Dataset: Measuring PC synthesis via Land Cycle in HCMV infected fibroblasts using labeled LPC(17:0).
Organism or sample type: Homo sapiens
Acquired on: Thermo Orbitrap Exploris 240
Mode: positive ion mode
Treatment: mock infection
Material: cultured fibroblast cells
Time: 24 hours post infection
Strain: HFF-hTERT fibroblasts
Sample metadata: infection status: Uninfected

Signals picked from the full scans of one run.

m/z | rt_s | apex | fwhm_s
952.3231 | 89 | 1.4e5 | 9
1370.0163 | 89 | 1.3e5 | 10
1299.1889 | 89 | 1.3e5 | 7
809.4238 | 89 | 1.0e5 | 15
783.4770 | 89 | 1.0e5 | 13
1060.8445 | 89 | 9.5e4 | 7
670.5189 | 89 | 8.0e4 | 24
1274.3376 | 89 | 7.8e4 | 10
344.2278 | 89 | 7.5e4 | 17
1268.4213 | 89 | 7.1e4 | 12
750.4666 | 89 | 7.1e4 | 8
952.8408 | 89 | 6.6e4 | 12
1270.4177 | 89 | 6.0e4 | 7
721.4877 | 89 | 5.9e4 | 12
1308.0641 | 90 | 4.8e5 | 15
954.3200 | 90 | 3.2e5 | 16
1303.1089 | 90 | 3.0e5 | 14
1300.1506 | 90 | 2.6e5 | 12
757.6644 | 90 | 2.5e5 | 10
896.3611 | 90 | 2.4e5 | 17
776.5247 | 90 | 2.3e5 | 12
764.6169 | 90 | 2.3e5 | 12
1295.1951 | 90 | 2.2e5 | 12
1292.2364 | 90 | 2.1e5 | 9
1307.1026 | 90 | 2.0e5 | 10
1285.2843 | 90 | 1.9e5 | 10
434.6906 | 90 | 1.7e5 | 23
374.7349 | 90 | 1.7e5 | 18
1132.1899 | 90 | 1.7e5 | 12
1076.2287 | 90 | 1.4e5 | 9
904.3489 | 90 | 1.4e5 | 13
1364.0268 | 90 | 1.3e5 | 13
1280.3287 | 90 | 1.2e5 | 12
836.4056 | 90 | 1.2e5 | 16
946.4060 | 90 | 1.2e5 | 5
953.3586 | 90 | 1.1e5 | 12
869.3790 | 90 | 1.1e5 | 7
761.6586 | 90 | 9.5e4 | 12
948.8844 | 90 | 9.3e4 | 7
949.8825 | 90 | 9.1e4 | 11
258.8177 | 90 | 9.0e4 | 20
376.7321 | 90 | 8.8e4 | 16
1022.2636 | 90 | 8.6e4 | 9
662.5181 | 90 | 8.4e4 | 15
494.6462 | 90 | 7.7e4 | 25
694.5052 | 90 | 7.6e4 | 7
756.7031 | 90 | 7.5e4 | 12
1289.2779 | 90 | 7.4e4 | 13
868.3805 | 90 | 7.2e4 | 8
695.5039 | 90 | 6.7e4 | 7
1072.7528 | 90 | 6.6e4 | 7
1306.1407 | 90 | 6.4e4 | 16
1272.3398 | 90 | 6.4e4 | 10
1292.1625 | 90 | 6.3e4 | 14
564.3585 | 90 | 5.7e4 | 17
1071.2740 | 90 | 5.6e4 | 7
943.4475 | 90 | 4.9e4 | 6
840.3996 | 91 | 4.0e5 | 13
770.5336 | 91 | 3.9e5 | 16
765.5782 | 91 | 3.3e5 | 12
1305.1054 | 91 | 2.7e5 | 13
1014.2757 | 91 | 2.7e5 | 17
844.3937 | 91 | 2.5e5 | 12
773.4920 | 91 | 2.3e5 | 19
788.4325 | 91 | 2.1e5 | 18
811.4207 | 91 | 2.1e5 | 8
962.3080 | 91 | 2.0e5 | 16
1012.2786 | 91 | 1.9e5 | 16
1286.2457 | 91 | 1.9e5 | 11
1284.2487 | 91 | 1.6e5 | 10
1020.2668 | 91 | 1.5e5 | 14
846.3908 | 91 | 1.3e5 | 12
1074.2313 | 91 | 1.2e5 | 16
780.9623 | 91 | 1.1e5 | 10
725.4815 | 91 | 1.1e5 | 9
1066.3185 | 91 | 9.6e4 | 7
1657.8131 | 91 | 9.2e4 | 9
954.8377 | 91 | 9.0e4 | 12
476.3064 | 91 | 8.6e4 | 15
1275.3733 | 91 | 8.5e4 | 12
895.3995 | 91 | 8.2e4 | 7
388.2541 | 91 | 7.3e4 | 20
742.5436 | 91 | 7.0e4 | 21
771.4947 | 91 | 7.0e4 | 13
1479.9422 | 91 | 6.8e4 | 16
1031.3853 | 91 | 6.5e4 | 7
1213.6926 | 91 | 6.5e4 | 7
1481.9397 | 91 | 6.4e4 | 21
1652.8597 | 91 | 6.4e4 | 7
848.3875 | 91 | 5.5e4 | 6
1337.0417 | 91 | 5.4e4 | 10
1306.0674 | 91 | 4.9e5 | 14
900.3552 | 91 | 3.8e5 | 16
664.5276 | 91 | 3.6e5 | 21
960.3110 | 91 | 3.6e5 | 16
1312.0583 | 91 | 3.4e5 | 13
1296.1562 | 91 | 2.4e5 | 11
1283.2868 | 91 | 2.0e5 | 13
1302.1466 | 91 | 1.9e5 | 12
492.6492 | 91 | 1.8e5 | 18
1281.2903 | 91 | 1.6e5 | 10
1294.1595 | 91 | 1.6e5 | 12
753.4620 | 91 | 1.2e5 | 8
952.8775 | 91 | 1.0e5 | 8
753.6703 | 91 | 9.6e4 | 16
1425.9779 | 91 | 8.9e4 | 9
544.6167 | 91 | 7.9e4 | 23
748.7148 | 91 | 7.5e4 | 8
794.4673 | 91 | 6.9e4 | 20
1423.9802 | 91 | 6.8e4 | 11
1299.1492 | 91 | 6.7e4 | 8
436.6876 | 91 | 6.6e4 | 18
1128.1961 | 91 | 6.3e4 | 11
1487.9317 | 91 | 6.2e4 | 9
1310.0614 | 92 | 4.5e5 | 15
722.4860 | 92 | 2.5e5 | 13
550.6078 | 92 | 2.3e5 | 17
781.4429 | 92 | 1.9e5 | 9
720.4891 | 92 | 1.1e5 | 16
1309.1000 | 92 | 1.1e5 | 13
952.3601 | 92 | 1.0e5 | 10
1294.2331 | 92 | 8.9e4 | 12
1485.9335 | 92 | 8.7e4 | 15
1214.1723 | 92 | 7.4e4 | 7
1300.6310 | 92 | 7.3e4 | 9
1070.2373 | 92 | 6.9e4 | 12
674.5562 | 92 | 6.9e4 | 23
612.5603 | 92 | 6.8e4 | 17
899.3563 | 92 | 6.0e4 | 9
749.7507 | 92 | 5.9e4 | 4
1318.0488 | 92 | 5.6e4 | 19
1080.2227 | 92 | 5.1e4 | 10
778.4473 | 93 | 3.8e5 | 23
604.5722 | 93 | 2.6e5 | 12
548.6108 | 93 | 2.6e5 | 21
724.4830 | 93 | 2.6e5 | 12
902.3521 | 93 | 2.5e5 | 14
546.6137 | 93 | 2.4e5 | 18
1314.0555 | 93 | 2.0e5 | 15
662.5306 | 93 | 2.0e5 | 18
668.5217 | 93 | 1.9e5 | 16
1136.1843 | 93 | 1.3e5 | 7
602.5752 | 93 | 1.0e5 | 12
790.4293 | 93 | 1.0e5 | 20
754.4607 | 93 | 1.0e5 | 12
216.9226 | 93 | 1.0e5 | 23
1427.9753 | 93 | 9.1e4 | 13
1297.1177 | 93 | 8.8e4 | 14
968.3432 | 93 | 7.5e4 | 18
779.9638 | 93 | 7.5e4 | 12
432.2802 | 93 | 7.3e4 | 10
283.1750 | 93 | 7.0e4 | 18
778.9652 | 93 | 6.8e4 | 16
616.5980 | 93 | 6.6e4 | 20
566.6711 | 93 | 5.6e4 | 6
906.3458 | 93 | 5.5e4 | 16
558.6394 | 93 | 4.9e4 | 17
1368.0200 | 94 | 1.7e5 | 11
1134.1872 | 94 | 1.7e5 | 15
1297.1921 | 94 | 1.6e5 | 14
428.6995 | 94 | 1.5e5 | 20
1366.0228 | 94 | 1.4e5 | 12
353.2223 | 94 | 1.3e5 | 19
1130.1931 | 94 | 1.1e5 | 15
964.3052 | 94 | 1.1e5 | 16
728.4771 | 94 | 9.7e4 | 12
781.9606 | 94 | 9.1e4 | 9
792.4703 | 94 | 8.9e4 | 21
951.8794 | 94 | 7.2e4 | 10
762.6012 | 94 | 6.5e4 | 16
986.2950 | 94 | 6.4e4 | 13
744.5406 | 94 | 6.1e4 | 15
1084.2607 | 94 | 4.9e4 | 4
634.6586 | 94 | 4.9e4 | 18
314.7793 | 94 | 4.9e4 | 6
229.1046 | 95 | 2.0e5 | 16
1302.0744 | 95 | 1.5e5 | 12
1659.8099 | 95 | 7.6e4 | 15
1318.0944 | 95 | 5.4e4 | 8
257.0996 | 95 | 5.3e4 | 20
628.6236 | 95 | 4.9e4 | 6
287.1465 | 95 | 1.2e5 | 14
335.1059 | 95 | 1.1e5 | 17
453.3434 | 95 | 9.4e4 | 12
520.1688 | 95 | 9.2e4 | 23
259.1323 | 95 | 7.8e4 | 20
1010.2815 | 95 | 6.8e4 | 16
340.2593 | 95 | 6.3e4 | 31
732.5148 | 95 | 6.2e4 | 24
810.5308 | 95 | 5.7e4 | 17
1026.3016 | 95 | 5.4e4 | 12
335.1252 | 95 | 5.3e4 | 17
498.6840 | 95 | 5.3e4 | 19
327.2012 | 95 | 4.8e4 | 20
215.1253 | 96 | 6.0e5 | 15
692.6169 | 96 | 6.2e4 | 20
357.2829 | 96 | 5.9e4 | 9
253.1046 | 96 | 5.8e4 | 16
796.4186 | 96 | 5.7e4 | 31
740.5466 | 96 | 5.3e4 | 13
